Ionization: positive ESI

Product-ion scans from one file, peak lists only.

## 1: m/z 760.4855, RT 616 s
main peaks [above 20% of base peak]: 760.4857.

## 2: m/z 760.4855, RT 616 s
main peaks [above 20% of base peak]: 184.0734	760.4867. other peaks [below 20%]: 86.0964	124.9375	124.9999	167.9798.

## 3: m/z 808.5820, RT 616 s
main peaks [above 20% of base peak]: 808.5819.

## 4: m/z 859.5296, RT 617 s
main peaks [above 20% of base peak]: 283.0189	859.5299.

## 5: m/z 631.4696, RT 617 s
main peaks [above 20% of base peak]: 90.9766	631.4697.

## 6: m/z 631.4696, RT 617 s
main peaks [above 20% of base peak]: 631.4693. other peaks [below 20%]: 70.1638.

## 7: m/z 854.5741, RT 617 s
main peaks [above 20% of base peak]: 854.5740.

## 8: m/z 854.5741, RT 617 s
main peaks [above 20% of base peak]: 577.5181.

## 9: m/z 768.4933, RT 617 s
main peaks [above 20% of base peak]: 768.4931.

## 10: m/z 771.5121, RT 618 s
main peaks [above 20% of base peak]: 770.5087	771.5121.

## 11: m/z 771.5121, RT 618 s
main peaks [above 20% of base peak]: 712.4394	771.5124. other peaks [below 20%]: 86.0964	162.9557	184.0733.

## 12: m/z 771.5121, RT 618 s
main peaks [above 20% of base peak]: 712.4385	771.5115. other peaks [below 20%]: 86.0964	162.9557	184.0733.

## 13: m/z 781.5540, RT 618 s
main peaks [above 20% of base peak]: 780.5506	781.5543.

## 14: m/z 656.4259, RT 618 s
main peaks [above 20% of base peak]: 656.4259.

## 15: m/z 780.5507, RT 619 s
main peaks [above 20% of base peak]: 780.5507.

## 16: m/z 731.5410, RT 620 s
main peaks [above 20% of base peak]: 730.5377	731.5411.

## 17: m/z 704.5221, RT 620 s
main peaks [above 20% of base peak]: 704.5220.

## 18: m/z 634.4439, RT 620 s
main peaks [above 20% of base peak]: 634.4438.

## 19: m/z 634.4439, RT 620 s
main peaks [above 20% of base peak]: 493.4247	634.4435.

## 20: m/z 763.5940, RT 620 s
main peaks [above 20% of base peak]: 184.0734	185.0769	578.5224	763.5968. other peaks [below 20%]: 86.0965	186.0778	577.5181	579.5243.

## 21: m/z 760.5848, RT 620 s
main peaks [above 20% of base peak]: 760.5848. other peaks [below 20%]: 84.5096.

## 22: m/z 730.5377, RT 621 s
main peaks [above 20% of base peak]: 730.5378.

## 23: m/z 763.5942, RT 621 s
main peaks [above 20% of base peak]: 86.0964	124.9998	184.0734	185.0768	186.0778	578.5221. other peaks [below 20%]: 87.0997	763.5960.

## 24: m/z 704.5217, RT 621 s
main peaks [above 20% of base peak]: 184.0734	704.5229.

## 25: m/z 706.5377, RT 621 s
main peaks [above 20% of base peak]: 706.5377.

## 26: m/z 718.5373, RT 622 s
main peaks [above 20% of base peak]: 718.5375.

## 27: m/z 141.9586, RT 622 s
main peaks [above 20% of base peak]: 110.0200	111.0201. other peaks [below 20%]: 81.0447	88.0756	99.0138	109.0223	112.0179	113.9636	139.9879	141.9586.

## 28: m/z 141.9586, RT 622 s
main peaks [above 20% of base peak]: 59.9303	118.9674.

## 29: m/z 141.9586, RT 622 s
main peaks [above 20% of base peak]: 59.9302	118.9673.

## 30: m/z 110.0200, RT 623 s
main peaks [above 20% of base peak]: 77.9988	87.0040	110.0200. other peaks [below 20%]: 42.0338	68.9933	88.0042	89.0083	90.0082	98.0137	99.0135.

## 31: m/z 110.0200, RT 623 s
main peaks [above 20% of base peak]: 77.9988	87.0041	110.0201. other peaks [below 20%]: 42.0339	68.9933	88.0043	89.0082	90.0082	98.0138	99.0136.

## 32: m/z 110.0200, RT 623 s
main peaks [above 20% of base peak]: 77.9987	87.0040	110.0200. other peaks [below 20%]: 42.0338	68.9933	88.0042	89.0083	90.0083	98.0136	99.0133.

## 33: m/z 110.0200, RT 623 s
main peaks [above 20% of base peak]: 77.9988	87.0041	110.0201. other peaks [below 20%]: 42.0338	68.9933	89.0082	90.0083	96.0092	98.0136	99.0135.

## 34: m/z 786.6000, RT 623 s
main peaks [above 20% of base peak]: 786.5999.

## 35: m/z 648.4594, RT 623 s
main peaks [above 20% of base peak]: 648.4591.

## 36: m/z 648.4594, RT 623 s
main peaks [above 20% of base peak]: 184.0733	648.4583.

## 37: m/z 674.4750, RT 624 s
main peaks [above 20% of base peak]: 674.4749.

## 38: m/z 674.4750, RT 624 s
main peaks [above 20% of base peak]: 184.0733	674.4749.

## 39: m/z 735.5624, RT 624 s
main peaks [above 20% of base peak]: 732.5533	733.5567. other peaks [below 20%]: 735.5624.

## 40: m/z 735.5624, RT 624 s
main peaks [above 20% of base peak]: 184.0734	185.0767	186.0778	735.5705. other peaks [below 20%]: 86.0964.

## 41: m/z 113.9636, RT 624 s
main peaks [above 20% of base peak]: 102.5084.

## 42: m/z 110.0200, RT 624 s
main peaks [above 20% of base peak]: 89.5066	98.5119	110.0200. other peaks [below 20%]: 88.5090	90.5068	91.5045	97.5143	99.5121	100.5099.

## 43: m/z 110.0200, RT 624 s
main peaks [above 20% of base peak]: 77.9988	87.0040	110.0200. other peaks [below 20%]: 42.0338	68.9933	88.0042	90.0083	96.0093	98.0138	99.0135.

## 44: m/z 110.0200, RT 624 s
main peaks [above 20% of base peak]: 77.9987	87.0040	110.0200. other peaks [below 20%]: 42.0338	68.9933	88.0042	90.0080	96.0092	98.0138	99.0133.

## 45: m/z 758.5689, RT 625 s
main peaks [above 20% of base peak]: 758.5690.

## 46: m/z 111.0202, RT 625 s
main peaks [above 20% of base peak]: 88.0042	97.0095	99.0133	111.0202. other peaks [below 20%]: 42.0338	77.9987	78.9989	87.0041	90.0082	100.0139.

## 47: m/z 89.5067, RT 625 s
main peaks [above 20% of base peak]: 87.0040.

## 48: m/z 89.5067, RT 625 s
main peaks [above 20% of base peak]: 87.0040.

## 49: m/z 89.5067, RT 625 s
main peaks [above 20% of base peak]: 44.0495	87.0040.

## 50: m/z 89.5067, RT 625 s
main peaks [above 20% of base peak]: 44.0495	87.0039.

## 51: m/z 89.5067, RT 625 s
main peaks [above 20% of base peak]: 44.0495.

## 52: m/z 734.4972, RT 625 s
main peaks [above 20% of base peak]: 734.4965.

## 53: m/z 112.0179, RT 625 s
main peaks [above 20% of base peak]: 89.0019	100.0137	112.0179. other peaks [below 20%]: 42.0338	88.0042	98.0072	101.0110.

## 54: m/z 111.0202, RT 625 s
main peaks [above 20% of base peak]: 88.0042	90.0081	97.0095	99.0133	111.0201. other peaks [below 20%]: 42.0338	78.9988	87.0040	89.0018	100.0137.

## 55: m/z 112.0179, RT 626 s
main peaks [above 20% of base peak]: 89.0019	98.0072	112.0179. other peaks [below 20%]: 42.0338	79.9966	88.0042	100.0137	101.0111.

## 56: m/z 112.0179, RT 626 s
main peaks [above 20% of base peak]: 89.0019	98.0072	112.0179. other peaks [below 20%]: 42.0338	79.9965	88.0042	100.0140	101.0110.

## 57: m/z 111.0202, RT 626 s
main peaks [above 20% of base peak]: 88.0042	111.0202. other peaks [below 20%]: 42.0338	77.9987	78.9989	87.0040	89.0018	90.0083	97.0095	99.0132.

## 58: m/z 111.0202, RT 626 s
main peaks [above 20% of base peak]: 88.0042	111.0202. other peaks [below 20%]: 42.0338	77.9988	78.9988	87.0040	89.0018	90.0082	97.0094	99.0133.

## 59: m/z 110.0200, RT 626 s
main peaks [above 20% of base peak]: 77.9987	87.0040	110.0200. other peaks [below 20%]: 42.0338	68.9933	88.0042	89.0082	90.0084	98.0136	99.0134.

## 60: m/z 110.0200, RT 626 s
main peaks [above 20% of base peak]: 77.9988	87.0040	110.0200. other peaks [below 20%]: 42.0338	68.9933	88.0042	89.0083	90.0083	98.0137	99.0134.

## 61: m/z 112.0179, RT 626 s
main peaks [above 20% of base peak]: 89.0019	98.0072	100.0139	112.0179. other peaks [below 20%]: 42.0338	79.9966	88.0042	101.0108.

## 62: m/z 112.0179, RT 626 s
main peaks [above 20% of base peak]: 89.0019	100.5099	112.0179. other peaks [below 20%]: 91.5046	98.0073.

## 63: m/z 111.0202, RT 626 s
main peaks [above 20% of base peak]: 88.0042	111.0202. other peaks [below 20%]: 42.0338	78.9989	87.0040	89.0019	90.0083	97.0095	99.0134	100.0141.

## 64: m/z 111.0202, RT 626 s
main peaks [above 20% of base peak]: 88.0042	90.0081	97.0095	99.0134	111.0202. other peaks [below 20%]: 42.0338	78.9988	87.0040	89.0018	100.0139.

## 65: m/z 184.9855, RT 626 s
main peaks [above 20% of base peak]: 161.9696	184.9855.

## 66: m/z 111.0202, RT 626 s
main peaks [above 20% of base peak]: 98.5120	111.0202. other peaks [below 20%]: 97.5143	99.5121	100.5099	109.0223.

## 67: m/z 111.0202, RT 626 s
main peaks [above 20% of base peak]: 88.0042	90.0081	99.0133	111.0202. other peaks [below 20%]: 42.0338	77.9987	78.9988	87.0040	97.0095	100.0139.

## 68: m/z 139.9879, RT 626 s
main peaks [above 20% of base peak]: 139.9879.

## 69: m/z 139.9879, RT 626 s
main peaks [above 20% of base peak]: 116.9719	139.9879.

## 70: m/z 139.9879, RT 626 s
main peaks [above 20% of base peak]: 116.9719	139.9880.

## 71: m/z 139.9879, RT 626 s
main peaks [above 20% of base peak]: 116.9719	139.9880.

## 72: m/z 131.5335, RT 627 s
main peaks [above 20% of base peak]: 110.0200	111.0202	112.0179. other peaks [below 20%]: 109.0223	113.0166.

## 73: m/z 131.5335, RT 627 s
main peaks [above 20% of base peak]: 88.0042	111.0202. other peaks [below 20%]: 78.9989	86.0964	112.0179.

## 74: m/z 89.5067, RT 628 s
main peaks [above 20% of base peak]: 89.5067. other peaks [below 20%]: 88.5090.

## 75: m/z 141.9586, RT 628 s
main peaks [above 20% of base peak]: 59.9303	118.9674.

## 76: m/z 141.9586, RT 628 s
main peaks [above 20% of base peak]: 59.9303	118.9675.

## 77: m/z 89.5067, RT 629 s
main peaks [above 20% of base peak]: 87.0040.

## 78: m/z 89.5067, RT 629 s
main peaks [above 20% of base peak]: 87.0040.

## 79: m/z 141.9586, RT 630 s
main peaks [above 20% of base peak]: 118.9674.

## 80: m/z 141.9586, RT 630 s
main peaks [above 20% of base peak]: 118.9673.

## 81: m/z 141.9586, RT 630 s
main peaks [above 20% of base peak]: 142.0861.

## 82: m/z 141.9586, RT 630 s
main peaks [above 20% of base peak]: 141.9834.

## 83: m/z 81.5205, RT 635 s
main peaks [above 20% of base peak]: 81.5205.

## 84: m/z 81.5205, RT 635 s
main peaks [above 20% of base peak]: 54.0338. other peaks [below 20%]: 40.0182	42.0338.

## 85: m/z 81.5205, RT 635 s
main peaks [above 20% of base peak]: 54.0338.

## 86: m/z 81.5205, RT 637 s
main peaks [above 20% of base peak]: 54.0338. other peaks [below 20%]: 40.0182	42.0338.

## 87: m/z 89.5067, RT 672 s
main peaks [above 20% of base peak]: 81.5206	89.5067. other peaks [below 20%]: 82.5371.

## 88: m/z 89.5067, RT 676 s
main peaks [above 20% of base peak]: 44.0495	87.0040.

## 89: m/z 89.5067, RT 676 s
main peaks [above 20% of base peak]: 44.0495	87.0039.
